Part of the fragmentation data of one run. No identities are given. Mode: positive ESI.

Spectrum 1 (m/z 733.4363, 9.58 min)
productMz = [369.1253, 384.1147, 385.1359, 387.1899, 435.2905, 436.2996, 509.1612, 524.0771, 527.2052, 573.2710, 574.2782, 575.3223, 576.2965, 577.3247, 591.3141, 593.3185, 594.3271, 595.3441, 687.2247, 713.2704, 714.2488, 715.3494, 716.3337, 731.3008]
RelativeIntensity = [59, 67, 28, 68, 249, 69, 35, 47, 43, 33, 20, 478, 142, 50, 33, 999, 431, 72, 24, 78, 114, 251, 89, 76]

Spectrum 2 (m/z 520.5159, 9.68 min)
productMz = [184.0614, 185.0562, 365.1584, 374.7404, 385.1646, 420.3032, 501.0053, 502.3157, 503.2780, 504.0524]
RelativeIntensity = [999, 69, 23, 20, 70, 49, 24, 899, 372, 21]

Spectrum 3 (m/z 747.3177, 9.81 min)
productMz = [383.2203, 385.2195, 386.2036, 387.3232, 539.1344, 542.0424, 575.2659, 589.1749, 591.2667, 607.2621, 608.3805, 609.2251, 654.4825, 693.2712, 694.3506, 700.1878, 713.2950, 727.1237, 727.4724, 728.0029, 728.2244, 728.6198, 729.1730, 729.3538, 729.9846, 730.3027, 731.2464, 745.3090]
RelativeIntensity = [225, 999, 251, 117, 158, 220, 120, 107, 728, 350, 116, 160, 117, 292, 141, 162, 110, 361, 177, 382, 208, 125, 239, 310, 117, 224, 322, 296]

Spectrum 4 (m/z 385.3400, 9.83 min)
productMz = [177.0114, 193.9886, 239.2405, 245.0854, 268.0383, 273.0635, 313.1601, 321.1544, 325.2229, 326.1694, 328.0830, 329.1267, 339.3685, 350.3412, 365.9364, 366.2328, 367.2304, 368.2388]
RelativeIntensity = [179, 40, 22, 23, 22, 34, 50, 60, 26, 31, 38, 31, 24, 26, 24, 25, 999, 224]

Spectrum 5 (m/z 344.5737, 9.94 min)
productMz = [102.1353, 103.0390, 120.0971, 121.1555, 240.2571, 269.2029, 282.3521, 295.1648, 300.3113, 301.3245, 313.1694, 324.3140, 327.1696]
RelativeIntensity = [635, 23, 977, 32, 70, 25, 56, 78, 999, 144, 33, 27, 53]

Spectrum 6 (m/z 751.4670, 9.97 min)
productMz = [369.1998, 385.1471, 387.2419, 435.4066, 437.3206, 498.0480, 575.3303, 577.3265, 591.2578, 592.2618, 593.2721, 594.3005, 595.3130, 609.2576, 610.2641, 611.2725, 631.3628, 683.2473, 709.2940, 713.1707, 715.3724, 731.3558, 732.2615, 732.5312, 733.2983, 734.3514, 735.3361, 749.4327]
RelativeIntensity = [76, 94, 114, 132, 235, 70, 146, 263, 647, 197, 992, 358, 999, 147, 93, 96, 61, 65, 85, 59, 78, 596, 236, 60, 680, 314, 262, 57]

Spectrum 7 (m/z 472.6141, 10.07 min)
productMz = [170.1156, 198.1457, 200.1400, 216.1237, 217.1447, 282.2412, 300.3104, 436.3445, 437.4876, 453.2880, 454.3641, 455.3548]
RelativeIntensity = [22, 222, 34, 999, 143, 50, 82, 55, 27, 39, 513, 140]

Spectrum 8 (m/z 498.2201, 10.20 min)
productMz = [184.0675, 236.1364, 385.0893, 478.3234, 479.3234, 480.3207, 481.3040, 482.2987]
RelativeIntensity = [124, 75, 20, 569, 184, 999, 239, 35]

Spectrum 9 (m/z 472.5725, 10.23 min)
productMz = [162.9591, 172.1516, 197.1472, 198.0998, 199.1093, 216.1307, 217.1274, 218.0519, 255.1447, 282.2672, 315.1503, 329.0722, 343.1776, 361.0058, 362.1541, 414.2552, 415.0696, 416.1584, 425.2324, 427.2259, 436.4851, 437.3209, 438.3189, 453.2793, 454.3161, 454.6510, 455.2649, 456.2973]
RelativeIntensity = [88, 139, 121, 203, 126, 796, 160, 112, 122, 111, 93, 104, 89, 124, 181, 105, 309, 95, 113, 123, 138, 110, 134, 999, 794, 86, 440, 178]

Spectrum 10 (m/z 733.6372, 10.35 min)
productMz = [369.1528, 370.1302, 387.1784, 388.1491, 435.3417, 436.2844, 437.3007, 445.1167, 527.2145, 528.2163, 575.2930, 576.3099, 577.2805, 591.2670, 592.3099, 593.2953, 594.2504, 595.2866, 713.3355, 713.5439, 714.0215, 714.3804, 715.3453, 716.0158, 716.3744, 717.3535, 731.3101, 731.5644]
RelativeIntensity = [231, 40, 115, 43, 501, 173, 52, 50, 294, 67, 999, 288, 120, 389, 119, 982, 273, 146, 69, 40, 47, 68, 310, 87, 131, 40, 189, 35]

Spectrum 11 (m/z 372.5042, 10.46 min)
productMz = [116.1164, 117.1374, 225.1858, 264.2689, 270.0430, 270.2257, 271.2307, 282.2238, 283.2292, 284.2737, 300.2052, 301.2408, 336.3423, 353.1164, 353.9982, 354.3206, 355.2495, 356.0846]
RelativeIntensity = [641, 88, 21, 21, 43, 21, 50, 409, 233, 27, 999, 152, 141, 65, 33, 316, 95, 33]

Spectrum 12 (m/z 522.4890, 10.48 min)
productMz = [184.0538, 315.1382, 365.0820, 367.2377, 441.2440, 444.2969, 461.1919, 463.1628, 480.0117, 482.1453, 503.0975, 504.3082, 505.3498, 506.3134]
RelativeIntensity = [406, 52, 93, 21, 20, 26, 27, 31, 26, 35, 21, 999, 346, 60]

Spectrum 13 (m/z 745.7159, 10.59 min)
productMz = [369.0769, 389.1552, 415.1175, 416.1673, 664.3008, 665.2906, 683.3587, 684.3487, 699.3110, 700.2919, 701.3314]
RelativeIntensity = [22, 20, 629, 151, 37, 30, 165, 117, 999, 443, 46]

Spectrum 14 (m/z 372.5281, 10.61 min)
productMz = [117.1365, 119.1349, 123.1132, 165.1944, 204.9907, 242.9282, 265.2247, 268.2039, 268.9636, 269.2651, 282.2571, 283.2650, 284.2718, 300.2214, 301.2315, 310.2346, 313.0909, 327.9937, 330.2729, 335.3076, 336.4163, 337.1825, 352.7286, 353.2227, 354.3069, 355.2432, 365.0530, 370.9903]
RelativeIntensity = [112, 64, 59, 161, 74, 57, 266, 95, 102, 56, 490, 276, 53, 999, 323, 79, 196, 48, 177, 127, 173, 61, 57, 161, 722, 250, 79, 61]

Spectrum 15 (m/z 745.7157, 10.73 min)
productMz = [367.1483, 399.2729, 401.1604, 415.1473, 416.1185, 435.2978, 453.2433, 497.1859, 557.1806, 575.2960, 589.2970, 593.3084, 602.4695, 605.2505, 607.2791, 663.2591, 683.3171, 696.8582, 697.3518, 698.3611, 699.3652, 700.3690, 725.3364, 726.1833, 727.3307, 728.2097, 729.3810, 743.4059]
RelativeIntensity = [53, 88, 37, 97, 49, 330, 42, 70, 183, 75, 341, 277, 37, 41, 36, 53, 47, 33, 999, 641, 436, 153, 57, 41, 45, 54, 157, 127]

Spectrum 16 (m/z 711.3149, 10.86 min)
productMz = [251.1050, 329.1607, 330.1596, 347.1702, 365.2816, 367.1685, 368.2065, 433.2807, 533.0469, 533.2395, 536.1431, 573.2750, 596.2416, 597.2911, 637.1673, 655.1986, 656.4166, 665.2007, 673.2833, 674.1423, 691.2734, 692.3015, 692.9722, 693.3093, 694.2336, 695.2323, 707.1570, 709.4683]
RelativeIntensity = [65, 170, 68, 173, 82, 999, 179, 166, 57, 96, 82, 767, 95, 59, 59, 57, 121, 102, 114, 79, 394, 163, 87, 132, 85, 68, 58, 161]

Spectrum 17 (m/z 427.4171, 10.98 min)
productMz = [161.1301, 239.1004, 255.0859, 256.1288, 261.1584, 265.1285, 267.1092, 269.1800, 271.1839, 281.2142, 283.1517, 284.2068, 285.1474, 286.1259, 287.1345, 301.0750, 309.2164, 319.1993, 337.1439, 339.1696, 379.2186, 389.3171, 391.2853, 397.2846, 407.2273, 408.3144, 409.2666, 410.2337]
RelativeIntensity = [85, 101, 142, 158, 90, 186, 98, 166, 84, 89, 629, 89, 319, 91, 139, 575, 123, 123, 95, 109, 106, 101, 125, 139, 721, 520, 999, 281]

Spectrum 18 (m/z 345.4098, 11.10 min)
productMz = [109.1503, 147.1298, 187.1610, 189.1520, 191.1343, 201.1833, 203.1489, 205.0574, 213.0702, 225.1570, 235.0982, 237.1093, 239.1025, 253.1373, 267.1864, 268.2128, 271.0882, 277.1696, 278.1523, 285.1920, 289.1324, 295.1659, 296.1505, 309.1677, 313.1821, 314.1793, 327.1772, 328.1566]
RelativeIntensity = [52, 75, 96, 216, 207, 63, 71, 65, 63, 68, 140, 118, 70, 135, 87, 62, 64, 156, 72, 173, 71, 968, 234, 87, 648, 114, 999, 217]

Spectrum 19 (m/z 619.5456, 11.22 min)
productMz = [203.1228, 239.0925, 499.3376, 500.3153, 501.2805, 539.3127, 540.3125, 561.3289, 583.0844, 600.1506, 601.2198, 609.1026]
RelativeIntensity = [23, 31, 999, 276, 32, 155, 35, 50, 32, 30, 42, 21]

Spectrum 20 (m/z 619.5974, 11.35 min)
productMz = [238.9870, 320.2123, 437.2318, 455.3266, 499.3311, 500.3430, 501.3410, 515.3878, 539.2991, 540.4144, 561.1390, 600.2867, 601.2405]
RelativeIntensity = [39, 46, 22, 26, 999, 292, 42, 38, 122, 26, 21, 52, 38]

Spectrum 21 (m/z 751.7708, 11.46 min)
productMz = [437.3236, 569.2029, 570.2357, 586.6182, 587.3899, 588.3460, 591.3362, 592.3041, 593.3364, 595.3700, 596.3404, 631.3850, 632.3800, 633.2171, 633.4820, 671.4047, 709.3014, 710.3491, 711.2941, 717.3469, 731.3939, 732.4259, 733.3980, 734.3735, 749.4202]
RelativeIntensity = [28, 48, 30, 22, 25, 26, 76, 37, 20, 41, 29, 999, 343, 27, 56, 28, 188, 96, 94, 22, 54, 53, 46, 45, 26]

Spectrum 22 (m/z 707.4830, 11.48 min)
productMz = [238.9859, 525.2800, 526.2086, 543.3768, 587.3405, 588.3284, 589.3252, 619.2771, 663.4183, 687.2852, 688.1626, 690.3373, 693.3049]
RelativeIntensity = [21, 74, 22, 47, 999, 233, 82, 26, 23, 38, 27, 30, 28]

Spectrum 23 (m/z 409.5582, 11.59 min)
productMz = [165.0430, 171.1237, 185.1183, 195.1156, 211.0507, 213.1433, 214.0764, 223.0881, 228.1210, 239.0938, 249.1734, 250.0917, 251.1603, 263.1442, 265.1203, 267.1426, 268.1718, 269.2105, 291.1031, 293.1710, 295.2098, 307.2344, 309.1929, 310.2056, 311.1588, 321.1967, 333.2029, 391.2594]
RelativeIntensity = [54, 82, 63, 135, 59, 251, 74, 67, 66, 55, 58, 63, 108, 140, 90, 999, 139, 54, 74, 50, 173, 125, 545, 120, 61, 362, 51, 221]

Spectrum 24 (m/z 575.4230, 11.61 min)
productMz = [218.9996, 328.1174, 375.2152, 393.1802, 394.2089, 396.3050, 455.3350, 456.3387, 465.2001, 484.3299, 488.2994, 495.2367, 496.2482, 511.9915, 518.5864, 520.1819, 527.2838, 528.0050, 528.2973, 530.2676, 547.9423, 555.0959, 556.3871, 557.2802, 557.6559, 558.2336, 558.4731, 559.2947]
RelativeIntensity = [106, 94, 71, 648, 80, 87, 817, 266, 88, 96, 95, 249, 77, 102, 98, 118, 81, 75, 94, 93, 103, 71, 139, 317, 94, 999, 255, 333]

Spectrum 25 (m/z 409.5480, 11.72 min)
productMz = [185.1262, 195.0343, 213.0911, 227.1879, 249.1514, 251.1808, 263.1108, 265.1848, 266.1219, 267.1312, 268.1282, 279.1179, 283.2066, 285.1443, 291.1835, 295.1779, 303.1433, 307.1121, 308.1708, 309.1764, 310.1853, 311.1655, 321.1962, 334.0990, 381.2684, 391.2653, 392.2238, 393.1833]
RelativeIntensity = [204, 160, 249, 107, 170, 152, 203, 265, 95, 999, 210, 93, 216, 105, 107, 264, 117, 248, 96, 522, 198, 115, 478, 111, 107, 891, 300, 97]

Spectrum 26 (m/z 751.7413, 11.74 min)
productMz = [241.1468, 367.1781, 369.2409, 455.3825, 565.1780, 592.2780, 593.3754, 609.1476, 621.2027, 627.3455, 631.3574, 632.4596, 633.3549, 668.1862, 690.3040, 705.2861, 709.3227, 710.3757, 711.2823, 716.4760, 721.1487, 730.9606, 731.3990, 732.2742, 732.5242, 733.4244, 734.3859, 735.2561]
RelativeIntensity = [56, 49, 50, 60, 53, 55, 58, 49, 67, 62, 999, 321, 69, 52, 63, 85, 646, 339, 263, 75, 59, 50, 366, 254, 117, 304, 187, 101]

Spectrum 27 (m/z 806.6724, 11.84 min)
productMz = [266.1145, 267.1331, 284.1550, 384.1538, 385.1595, 402.1603, 545.1804, 546.1976, 563.1710, 645.2206, 646.1986, 647.2159]
RelativeIntensity = [111, 40, 43, 856, 231, 31, 361, 71, 22, 999, 263, 44]

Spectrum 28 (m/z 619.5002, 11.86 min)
productMz = [204.2372, 238.9908, 313.2682, 343.2613, 362.2406, 423.4595, 437.2212, 467.4279, 478.2682, 481.2069, 499.3419, 500.3026, 501.3983, 504.4256, 539.1461, 539.3692, 555.0221, 561.5850, 564.2457, 573.2453, 577.2965, 597.2097, 600.1268, 601.2098, 602.1343, 602.3521, 603.1697, 609.6788]
RelativeIntensity = [50, 48, 48, 56, 68, 50, 58, 46, 56, 60, 999, 308, 58, 51, 87, 49, 51, 54, 69, 70, 48, 64, 312, 365, 159, 206, 151, 47]

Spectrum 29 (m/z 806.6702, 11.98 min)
productMz = [266.0937, 267.1421, 284.0476, 384.1143, 385.1637, 386.2047, 402.2015, 412.2149, 511.4233, 545.1956, 546.1452, 645.2356, 646.2728, 647.1766, 707.4190, 725.2778, 768.4518, 769.4045, 770.3610, 771.1708, 786.1146, 786.4197, 786.8405, 787.4606, 788.3364, 788.5247, 789.2521, 790.0895]
RelativeIntensity = [132, 28, 52, 851, 200, 28, 43, 29, 24, 324, 90, 999, 285, 39, 43, 28, 47, 36, 36, 31, 29, 98, 29, 125, 67, 26, 80, 40]

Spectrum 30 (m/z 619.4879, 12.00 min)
productMz = [267.1471, 283.1115, 325.1626, 437.1776, 463.3344, 481.3293, 499.3082, 500.3524, 501.4055, 505.3151, 509.2294, 515.2598, 539.2932, 559.0812, 560.0549, 572.2212, 575.0548, 581.9891, 583.2720, 588.1780, 592.5219, 600.2355, 600.6234, 601.2196, 601.6876, 602.3629, 603.2821, 611.8882]
RelativeIntensity = [31, 32, 33, 41, 26, 30, 999, 235, 27, 46, 27, 38, 145, 26, 27, 30, 34, 36, 37, 26, 51, 120, 42, 110, 28, 68, 45, 33]

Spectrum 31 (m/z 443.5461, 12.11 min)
productMz = [186.1823, 187.1911, 231.1409, 279.1279, 282.2802, 283.1430, 299.0488, 300.2593, 301.3229, 317.1943, 331.2319, 395.2085, 405.1615, 406.4131, 407.2838, 408.3126, 409.2672, 423.2582, 424.3623, 425.3195, 426.0932, 426.2993, 427.2900]
RelativeIntensity = [999, 122, 25, 22, 175, 37, 32, 339, 71, 29, 75, 22, 37, 31, 64, 34, 38, 89, 183, 301, 41, 43, 196]

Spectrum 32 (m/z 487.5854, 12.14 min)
productMz = [272.0780, 273.1074, 305.2127, 337.1670, 341.3132, 342.0364, 352.2183, 362.2096, 367.3207, 377.2862, 400.1780, 408.8982, 425.1919, 427.3122, 431.4906, 441.2904, 443.2849, 445.2444, 447.2331, 453.2114, 468.2689, 469.1185, 469.3241, 470.1788, 470.3989, 471.2953, 478.7718, 479.2522]
RelativeIntensity = [264, 316, 447, 280, 236, 264, 344, 232, 494, 286, 238, 273, 372, 264, 257, 999, 676, 943, 360, 394, 826, 502, 286, 287, 321, 829, 236, 247]

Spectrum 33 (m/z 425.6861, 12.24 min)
productMz = [175.1838, 189.0747, 193.1761, 213.1078, 229.1451, 231.1198, 271.1851, 283.0832, 307.1811, 309.1830, 310.1438, 311.1785, 327.2220, 337.1668, 343.1815, 355.2084, 361.2546, 363.2567, 379.2325, 380.1954, 381.2947, 389.2991, 390.2862, 397.2444, 398.2342, 407.2554, 408.2379, 409.2759]
RelativeIntensity = [28, 87, 35, 37, 35, 88, 21, 21, 24, 32, 58, 36, 21, 41, 25, 44, 27, 26, 67, 35, 24, 85, 38, 125, 30, 999, 269, 49]

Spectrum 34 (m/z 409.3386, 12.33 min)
productMz = [123.1200, 171.1746, 173.0117, 183.0862, 199.1869, 209.0831, 211.1502, 212.1710, 213.0798, 225.1724, 241.0886, 245.1033, 247.1915, 251.1710, 254.1286, 263.1705, 267.1101, 268.0894, 269.1529, 270.0839, 285.1094, 295.1486, 303.1810, 311.1444, 321.2146, 339.1182, 391.2666, 392.2936]
RelativeIntensity = [53, 44, 44, 32, 77, 35, 634, 116, 37, 44, 56, 70, 35, 79, 41, 37, 116, 46, 999, 111, 115, 37, 37, 37, 49, 45, 208, 54]

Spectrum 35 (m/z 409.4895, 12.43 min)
productMz = [123.1204, 155.0492, 169.0697, 173.1284, 187.0691, 199.0568, 211.1264, 212.1400, 223.1144, 225.0785, 227.1475, 245.1965, 251.1130, 265.1573, 267.0478, 269.1606, 270.1040, 283.1379, 285.1517, 286.1227, 307.0729, 321.1352, 339.1533, 351.2180, 381.1998, 390.2275, 391.2773, 392.2559]
RelativeIntensity = [55, 41, 44, 45, 38, 66, 485, 87, 55, 53, 42, 47, 145, 79, 57, 999, 119, 75, 79, 39, 50, 52, 55, 40, 41, 41, 256, 102]

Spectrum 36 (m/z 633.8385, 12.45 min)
productMz = [313.2372, 321.1740, 323.0241, 323.7310, 335.2490, 341.0267, 341.3617, 342.8401, 344.1155, 347.6691, 348.2700, 348.7083, 349.3490, 349.6857, 350.0269, 350.2746, 350.8918, 365.6758, 366.1664, 370.4402, 371.2624, 395.2469, 396.2309, 397.2464, 613.1431, 615.4849, 616.4446, 617.3004]
RelativeIntensity = [48, 118, 50, 57, 57, 53, 47, 47, 66, 52, 67, 76, 174, 255, 201, 58, 117, 45, 108, 62, 118, 999, 398, 126, 43, 384, 115, 56]

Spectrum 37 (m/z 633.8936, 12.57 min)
productMz = [257.9919, 334.1325, 335.1248, 339.1232, 340.8347, 344.3660, 346.0540, 349.3504, 349.8399, 351.0068, 365.7502, 369.2088, 371.2712, 395.2185, 396.1832, 397.2993, 412.6564, 461.3062, 491.4882, 507.3678, 575.4027, 588.3263, 614.3807, 615.1750, 615.4752, 616.4012, 617.3748, 618.3422]
RelativeIntensity = [151, 381, 176, 175, 151, 349, 163, 415, 506, 322, 237, 348, 147, 999, 375, 376, 318, 210, 152, 274, 192, 209, 205, 287, 591, 345, 581, 193]

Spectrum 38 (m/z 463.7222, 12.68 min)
productMz = [275.1125, 285.2734, 337.2021, 338.1108, 353.1801, 355.1792, 356.2098, 385.3047, 402.2916, 403.2857, 404.3299, 420.2291, 426.2089, 445.2578, 447.2594]
RelativeIntensity = [171, 21, 30, 51, 24, 270, 69, 29, 21, 44, 33, 25, 21, 50, 999]

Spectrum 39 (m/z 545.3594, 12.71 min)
productMz = [230.0502, 235.0424, 279.1278, 287.1898, 324.0529, 325.1520, 338.1895, 366.9804, 389.2283, 411.2239, 429.2911, 432.0081, 441.1780, 448.1568, 453.2094, 464.1530, 499.2690, 500.2795, 501.0558, 503.2422, 524.1508, 525.4302, 526.1790, 527.1052, 527.8568, 528.4108, 529.2494, 536.2134]
RelativeIntensity = [172, 208, 211, 231, 174, 266, 273, 213, 231, 197, 324, 275, 190, 176, 179, 237, 543, 502, 251, 526, 184, 412, 324, 461, 169, 287, 999, 246]

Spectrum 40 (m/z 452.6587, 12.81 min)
productMz = [184.1890, 310.3875, 312.3660, 313.3506]
RelativeIntensity = [57, 115, 999, 236]

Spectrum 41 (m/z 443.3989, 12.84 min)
productMz = [162.9451, 215.0822, 217.0784, 237.0811, 255.1678, 261.0038, 271.1540, 291.1745, 301.1332, 303.2709, 331.1856, 353.1403, 368.1474, 391.1618, 396.2475, 397.2710, 401.3485, 406.1674, 407.2262, 408.2844, 409.4410, 416.2244, 420.6768, 424.2828, 425.2996, 426.2162, 427.4312, 433.8663]
RelativeIntensity = [105, 111, 121, 117, 101, 149, 119, 136, 106, 104, 478, 106, 115, 144, 197, 275, 117, 102, 421, 225, 116, 162, 136, 372, 999, 206, 117, 105]

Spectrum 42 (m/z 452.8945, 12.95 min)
productMz = [184.1702, 295.1539, 297.1177, 309.1709, 310.3727, 311.1310, 312.3528, 313.3770, 325.1362, 371.2882, 410.3561, 411.1561, 413.1905, 431.0962, 431.4552, 431.7827, 432.2254, 432.9451, 433.1607, 433.4057, 433.7260, 434.4247, 435.2546, 435.6741, 436.3030, 450.0097, 450.7380, 451.1427]
RelativeIntensity = [38, 84, 42, 389, 107, 84, 999, 268, 262, 30, 41, 276, 243, 46, 49, 52, 77, 92, 91, 34, 27, 36, 45, 25, 61, 31, 46, 35]

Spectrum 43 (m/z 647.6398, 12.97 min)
productMz = [291.0903, 329.1553, 347.1684, 355.3288, 369.1536, 385.2209, 386.2427, 441.2556, 442.2494, 507.3537, 508.3613, 509.3363, 527.3607, 528.4073, 587.2896, 591.3291, 592.2747, 609.3219, 610.2896, 611.3724, 612.3873, 627.4098, 628.3757, 629.2766, 630.3934, 631.3965, 643.2718, 645.2792]
RelativeIntensity = [45, 105, 87, 55, 132, 158, 49, 381, 97, 999, 320, 86, 74, 39, 47, 213, 82, 78, 44, 161, 97, 252, 146, 93, 145, 55, 77, 34]

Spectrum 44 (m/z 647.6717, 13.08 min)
productMz = [234.9748, 291.0309, 319.2310, 329.0931, 347.1911, 385.2657, 386.1597, 440.8526, 441.2665, 442.2351, 479.2153, 507.3245, 535.2877, 587.2730, 591.2870, 592.3488, 593.4066, 601.1935, 603.2549, 605.2474, 607.3029, 611.4098, 612.3687, 613.4421, 627.3027, 628.3584, 629.3295, 630.4089]
RelativeIntensity = [71, 63, 42, 119, 154, 151, 88, 42, 517, 128, 49, 217, 96, 42, 251, 95, 47, 42, 65, 59, 49, 999, 252, 94, 70, 450, 203, 745]

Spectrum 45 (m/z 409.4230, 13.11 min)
productMz = [125.1646, 171.1158, 181.1459, 195.1578, 207.1330, 211.1175, 213.1154, 223.1341, 225.1540, 237.1526, 239.1600, 247.1601, 249.1622, 250.1972, 265.1348, 266.1345, 267.1509, 279.1723, 283.1763, 293.1930, 303.2096, 307.1537, 321.1700, 349.2719, 363.2688, 373.2216, 391.2366, 392.2791]
RelativeIntensity = [732, 194, 66, 79, 108, 84, 232, 154, 207, 107, 73, 73, 639, 84, 926, 71, 983, 222, 113, 160, 221, 104, 500, 127, 76, 134, 999, 106]

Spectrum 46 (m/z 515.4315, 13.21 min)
productMz = [142.9575, 256.2667, 257.2968, 283.2844, 284.2517, 312.2691, 347.2483, 391.2593, 395.2960, 396.3050, 411.3709, 435.3023, 436.2865, 496.3317]
RelativeIntensity = [23, 70, 59, 43, 66, 27, 24, 32, 999, 175, 32, 261, 41, 44]

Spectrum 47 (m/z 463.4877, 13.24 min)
productMz = [228.1468, 313.2463, 330.2352, 337.1281, 338.0182, 347.1192, 349.1729, 355.2272, 356.2108, 385.1541, 387.1817, 403.3443, 404.2167, 404.4268, 405.2141, 409.9593, 417.0979, 419.1447, 433.3169, 435.8030, 437.8839, 438.6761, 442.1809, 444.2291, 445.2289, 446.1371, 447.2237, 454.0263]
RelativeIntensity = [99, 215, 85, 99, 178, 95, 104, 999, 252, 103, 82, 102, 171, 184, 154, 82, 141, 108, 148, 83, 172, 81, 86, 147, 821, 103, 131, 90]

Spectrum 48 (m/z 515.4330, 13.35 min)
productMz = [221.0252, 253.0219, 256.2526, 257.2789, 283.2835, 284.3169, 312.3232, 319.0905, 322.2451, 329.1421, 347.1893, 349.1488, 395.2720, 396.3223, 397.2765, 400.2607, 411.2749, 412.2921, 415.1872, 435.3232, 436.3110, 453.9905, 458.5000, 485.3873, 496.2791, 497.2409, 507.1503, 507.7404]
RelativeIntensity = [39, 32, 78, 152, 121, 113, 32, 33, 69, 32, 38, 56, 999, 227, 56, 30, 48, 67, 37, 651, 199, 39, 39, 38, 112, 58, 67, 32]

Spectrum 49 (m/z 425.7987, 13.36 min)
productMz = [191.0580, 214.1781, 225.0500, 237.1492, 239.1782, 255.1539, 281.1347, 283.1271, 285.1304, 295.2239, 299.1130, 300.1477, 301.1143, 303.1370, 309.1769, 323.1078, 337.1385, 355.2551, 361.2678, 363.2766, 379.3015, 380.2581, 381.2984, 382.2835, 397.2316, 407.2724, 408.3212, 409.2769]
RelativeIntensity = [67, 64, 104, 64, 107, 330, 94, 607, 213, 93, 183, 87, 249, 132, 87, 63, 201, 78, 108, 83, 271, 125, 201, 90, 214, 999, 330, 393]

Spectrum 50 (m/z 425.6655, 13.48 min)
productMz = [161.0804, 185.0429, 197.0482, 229.1739, 231.1538, 255.1164, 257.2093, 258.2653, 261.1598, 281.2908, 283.1409, 293.1156, 297.1319, 299.1327, 301.0561, 311.2065, 337.0684, 355.0728, 379.2613, 380.2740, 381.2349, 383.1676, 397.2514, 406.3575, 407.2169, 407.3657, 408.2661, 409.3091]
RelativeIntensity = [309, 113, 159, 109, 154, 205, 108, 109, 135, 190, 262, 194, 153, 211, 243, 114, 142, 141, 400, 124, 109, 159, 284, 132, 999, 122, 767, 743]

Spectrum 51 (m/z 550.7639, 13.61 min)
productMz = [237.1049, 282.2451, 283.3003, 294.2579, 295.2518, 296.3313, 300.2750, 370.2747, 370.7341, 532.4897]
RelativeIntensity = [37, 107, 30, 999, 264, 23, 196, 192, 117, 111]

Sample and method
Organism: Fungi
Mass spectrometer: amaZon X
Preparation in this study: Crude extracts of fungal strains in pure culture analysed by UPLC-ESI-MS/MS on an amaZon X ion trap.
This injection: setting: root endosphere isolate; method: UPLC-ESI-MS/MS, amaZon X; material: crude extract of pure fungal culture
Study: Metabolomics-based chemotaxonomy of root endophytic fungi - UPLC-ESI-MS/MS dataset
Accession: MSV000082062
